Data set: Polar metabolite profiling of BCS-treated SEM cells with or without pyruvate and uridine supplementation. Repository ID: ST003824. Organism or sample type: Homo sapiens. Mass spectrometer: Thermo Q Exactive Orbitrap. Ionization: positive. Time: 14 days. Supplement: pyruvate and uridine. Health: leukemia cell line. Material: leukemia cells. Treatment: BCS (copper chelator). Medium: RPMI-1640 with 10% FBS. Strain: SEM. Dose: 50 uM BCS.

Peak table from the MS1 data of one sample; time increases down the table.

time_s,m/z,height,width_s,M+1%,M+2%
180,199.132,4.2e4,18,-,-
180,213.148,3.8e4,24,-,-
181,113.071,1.6e5,9,-,-
181,182.092,9.2e4,24,-,-
181,127.055,7.7e4,8,-,-
181,174.076,7.5e4,20,-,-
181,174.204,6.1e4,75,-,-
181,227.164,4.3e4,20,-,-
183,74.060,2.7e5,20,-,-
183,166.091,1.1e5,37,-,-
183,278.074,1.1e5,15,-,-
183,89.071,6.4e4,9,-,-
183,235.912,6.3e4,21,-,-
183,344.205,6.2e4,59,-,-
183,233.914,5.7e4,23,-,-
183,344.115,5.5e4,12,-,-
183,406.147,4.9e4,14,-,-
183,482.403,4.3e4,18,-,-
184,158.117,4.3e5,15,-,-
184,146.980,4.2e5,35,-,-
184,134.081,9.2e4,17,-,-
184,248.077,8.1e4,15,-,-
184,169.122,6.3e4,30,-,-
184,461.205,5.4e4,26,-,-
184,168.104,5.1e4,21,-,-
184,126.055,4.7e4,8,-,-
184,270.115,4.5e4,9,-,-
186,355.061,2.3e5,17,-,-
186,200.055,1.9e5,15,-,-
186,475.072,1.6e5,18,-,-
186,271.092,1.3e5,20,-,-
186,218.081,5.9e4,20,-,-
186,103.955,5.5e4,39,-,-
186,99.055,4.6e4,11,-,-
187,90.055,9.1e4,17,-,-
187,144.065,7.7e4,51,-,-
187,180.065,6.2e4,17,-,-
187,172.169,5.3e4,29,-,-
190,135.080,6.7e4,46,-,-
190,235.060,4.4e4,8,-,-
190,270.278,4.1e4,21,-,-
192,455.176,1.3e5,42,-,-
192,761.984,1.2e5,24,-,-
192,215.138,9.1e4,30,-,-
192,120.065,8.8e4,18,-,-
192,216.050,7.9e4,20,-,-
192,399.062,7.2e4,26,-,-
192,286.127,6.1e4,12,-,-
192,693.985,6.0e4,14,-,-
192,204.086,5.5e4,25,-,-
192,81.044,5.2e4,29,-,-
192,214.143,4.4e4,11,-,-
192,102.091,3.9e4,12,-,-
193,104.070,4.8e5,91,-,-
193,232.117,1.3e5,20,-,-
193,141.066,9.2e4,45,-,-
193,166.103,8.3e4,29,-,-
193,504.886,8.2e4,17,-,-
193,253.154,5.7e4,69,-,-
193,631.023,5.1e4,15,-,-
193,192.086,4.9e4,8,-,-
195,128.070,1.3e5,45,-,-
195,302.195,9.2e4,28,-,-
195,138.055,7.4e4,76,-,-
196,142.122,3.2e5,36,-,-
196,246.169,2.6e5,24,-,-
196,159.076,7.4e4,49,-,-
196,173.092,7.3e4,41,-,-
196,188.091,7.2e4,37,-,-
196,216.159,4.9e4,22,-,-
196,174.148,4.5e4,12,-,-
196,142.061,4.1e4,7,-,-
198,498.878,4.9e5,28,17,23
198,188.128,3.9e5,34,-,-
198,247.166,3.2e5,77,-,-
198,136.087,2.2e5,24,-,-
198,170.092,1.5e5,15,-,-
198,313.102,1.5e5,16,-,-
198,250.093,1.3e5,15,-,-
198,626.007,1.2e5,15,-,-
198,472.913,8.8e4,24,-,-
198,263.095,8.5e4,16,-,-
198,942.811,7.8e4,19,-,-
198,200.091,7.1e4,16,-,-
198,462.145,5.7e4,30,-,-
198,188.079,5.6e4,10,-,-
198,506.255,4.6e4,38,-,-
198,284.294,4.0e4,12,-,-
199,97.076,3.0e5,15,-,-
199,124.112,1.7e5,28,-,-
199,279.092,6.0e4,30,-,-
199,179.081,5.9e4,19,-,-
199,164.067,5.9e4,24,-,-
199,109.101,5.2e4,24,-,-
199,175.090,4.6e4,48,-,-
199,139.018,4.3e4,6,-,-
199,107.070,3.8e4,17,-,-
201,203.175,1.7e5,43,-,-
201,167.094,1.6e5,27,-,-
201,150.074,1.6e5,39,-,-
